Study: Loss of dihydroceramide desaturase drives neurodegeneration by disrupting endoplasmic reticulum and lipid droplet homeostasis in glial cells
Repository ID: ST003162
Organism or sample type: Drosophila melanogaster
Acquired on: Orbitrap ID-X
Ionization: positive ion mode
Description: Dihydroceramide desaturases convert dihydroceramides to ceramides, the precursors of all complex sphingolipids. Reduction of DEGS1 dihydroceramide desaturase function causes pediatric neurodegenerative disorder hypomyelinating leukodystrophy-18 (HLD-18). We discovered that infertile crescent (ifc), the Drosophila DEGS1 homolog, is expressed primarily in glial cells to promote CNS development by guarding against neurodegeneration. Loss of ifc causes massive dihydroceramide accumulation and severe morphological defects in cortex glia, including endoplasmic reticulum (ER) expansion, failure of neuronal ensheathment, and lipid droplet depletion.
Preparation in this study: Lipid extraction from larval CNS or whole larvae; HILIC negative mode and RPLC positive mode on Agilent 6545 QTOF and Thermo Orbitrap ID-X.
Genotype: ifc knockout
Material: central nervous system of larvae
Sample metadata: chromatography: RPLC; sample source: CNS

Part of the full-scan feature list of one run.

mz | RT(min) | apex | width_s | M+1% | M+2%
1031.462 | 13.32 | 7.2e4 | 6 | 57 | -
708.512 | 13.33 | 6.9e4 | 7 | - | -
264.899 | 13.36 | 6.7e4 | 171 | - | -
750.558 | 13.37 | 1.2e5 | 8 | 52 | 13
764.574 | 13.37 | 7.4e4 | 8 | - | -
327.895 | 13.41 | 7.6e4 | 176 | - | -
716.522 | 13.41 | 6.7e4 | 13 | 46 | -
776.520 | 13.43 | 9.2e4 | 8 | 48 | 13
696.483 | 13.43 | 5.9e4 | 5 | 45 | -
952.483 | 13.43 | 5.2e4 | 6 | 40 | -
724.515 | 13.44 | 1.3e5 | 5 | 58 | -
766.561 | 13.44 | 1.0e5 | 6 | 60 | 15
496.472 | 13.51 | 6.0e4 | 7 | 29 | -
859.533 | 13.55 | 3.6e5 | 6 | 55 | 16
904.591 | 13.55 | 3.4e5 | 6 | 52 | -
600.507 | 13.55 | 1.5e5 | 6 | 23 | -
1057.478 | 13.55 | 1.1e5 | 6 | - | -
1079.460 | 13.55 | 9.8e4 | 6 | 45 | -
762.528 | 13.55 | 8.4e4 | 6 | - | -
1101.442 | 13.55 | 5.4e4 | 6 | 53 | -
903.497 | 13.55 | 1.3e5 | 7 | 54 | 17
897.482 | 13.55 | 5.1e4 | 6 | 53 | -
621.497 | 13.56 | 5.7e4 | 7 | - | -
1058.482 | 13.57 | 5.2e4 | 7 | 37 | -
573.488 | 13.57 | 4.4e4 | 6 | - | -
708.457 | 13.57 | 5.7e4 | 6 | 44 | -
906.597 | 13.57 | 5.6e4 | 6 | - | -
630.512 | 13.57 | 4.5e4 | 11 | - | -
529.392 | 13.58 | 9.8e4 | 12 | 38 | -
616.497 | 13.58 | 7.3e4 | 12 | 39 | -
574.450 | 13.59 | 7.6e4 | 11 | 34 | -
547.403 | 13.59 | 6.2e4 | 6 | 35 | -
592.461 | 13.59 | 5.0e4 | 6 | 43 | -
642.210 | 13.67 | 3.1e5 | 6 | 49 | 32
670.242 | 13.67 | 8.5e4 | 5 | 58 | 35
522.488 | 13.67 | 6.8e4 | 7 | 37 | -
763.526 | 13.71 | 8.4e4 | 5 | 50 | -
1026.421 | 13.72 | 6.3e4 | 6 | 61 | -
782.542 | 13.72 | 5.8e4 | 6 | 52 | 36
822.460 | 13.72 | 5.4e4 | 7 | 53 | -
871.617 | 13.72 | 4.7e4 | 6 | - | -
828.476 | 13.73 | 1.5e5 | 7 | 57 | -
960.476 | 13.73 | 8.0e4 | 6 | - | -
767.557 | 13.73 | 5.0e4 | 6 | 46 | -
1048.403 | 13.73 | 4.4e4 | 6 | - | -
711.494 | 13.73 | 3.3e5 | 5 | - | -
653.441 | 13.73 | 2.6e5 | 6 | 45 | -
697.479 | 13.73 | 1.7e5 | 6 | - | -
829.570 | 13.73 | 1.4e5 | 7 | 61 | 14
982.458 | 13.74 | 1.2e5 | 7 | 57 | 17
1004.439 | 13.74 | 1.0e5 | 7 | 47 | 17
961.479 | 13.75 | 4.3e4 | 7 | - | -
253.239 | 13.76 | 8.4e4 | 12 | - | -
781.557 | 13.82 | 1.9e5 | 6 | 24 | -
633.497 | 13.82 | 1.1e5 | 5 | 33 | -
662.476 | 13.82 | 1.1e5 | 7 | 40 | -
1006.766 | 13.82 | 1.3e5 | 7 | 72 | 27
735.476 | 13.83 | 7.9e4 | 6 | 32 | -
946.432 | 13.83 | 7.6e4 | 6 | 48 | -
225.207 | 13.84 | 1.3e5 | 25 | - | -
924.450 | 13.84 | 1.1e5 | 8 | 49 | 21
811.482 | 13.84 | 8.9e4 | 7 | - | -
756.455 | 13.84 | 6.0e4 | 7 | 50 | -
910.437 | 13.84 | 5.7e4 | 6 | 55 | -
932.419 | 13.84 | 4.5e4 | 4 | - | -
503.887 | 13.85 | 1.3e5 | 9 | 64 | -
734.473 | 13.85 | 1.8e5 | 5 | - | -
902.468 | 13.85 | 1.8e5 | 7 | 46 | -
788.478 | 13.85 | 6.5e4 | 24 | 46 | -
1100.413 | 13.86 | 5.7e4 | 5 | - | -
794.492 | 13.86 | 5.7e4 | 7 | - | -
561.430 | 13.89 | 1.2e5 | 5 | 19 | -
539.374 | 13.90 | 1.5e5 | 6 | 35 | -
590.481 | 13.90 | 1.0e5 | 6 | 37 | -
552.197 | 13.90 | 9.7e4 | 6 | 39 | 29
575.445 | 13.90 | 9.4e4 | 5 | 32 | -
823.604 | 13.92 | 1.6e5 | 6 | 53 | 18
720.496 | 13.93 | 5.2e4 | 5 | 36 | -
1029.444 | 13.95 | 1.3e5 | 6 | - | -
985.481 | 13.95 | 4.7e4 | 6 | 49 | -
853.481 | 13.96 | 2.2e5 | 7 | 55 | 13
1007.463 | 13.96 | 1.6e5 | 7 | 54 | 15
1051.426 | 13.96 | 8.0e4 | 7 | - | -
938.458 | 13.96 | 5.5e4 | 6 | 39 | -
1045.411 | 13.96 | 4.8e4 | 7 | 48 | -
847.466 | 13.97 | 7.1e4 | 7 | 55 | -
910.637 | 13.97 | 5.4e4 | 6 | 57 | -
737.510 | 13.97 | 1.2e5 | 5 | - | -
679.457 | 13.97 | 7.1e4 | 5 | 48 | -
1030.448 | 13.97 | 6.2e4 | 6 | 41 | -
1205.408 | 13.97 | 4.7e4 | 7 | 58 | -
1227.389 | 13.97 | 4.3e4 | 6 | 54 | -
752.546 | 13.98 | 1.7e5 | 5 | 56 | -
896.622 | 13.98 | 5.9e4 | 7 | - | -
780.577 | 13.98 | 2.5e5 | 5 | 54 | 17
723.494 | 13.98 | 8.5e4 | 5 | - | -
738.513 | 13.99 | 5.8e4 | 6 | 28 | -
636.460 | 14.00 | 2.3e5 | 6 | 41 | 10
788.544 | 14.03 | 4.4e4 | 5 | 70 | 32
754.538 | 14.04 | 8.4e4 | 2 | 48 | -
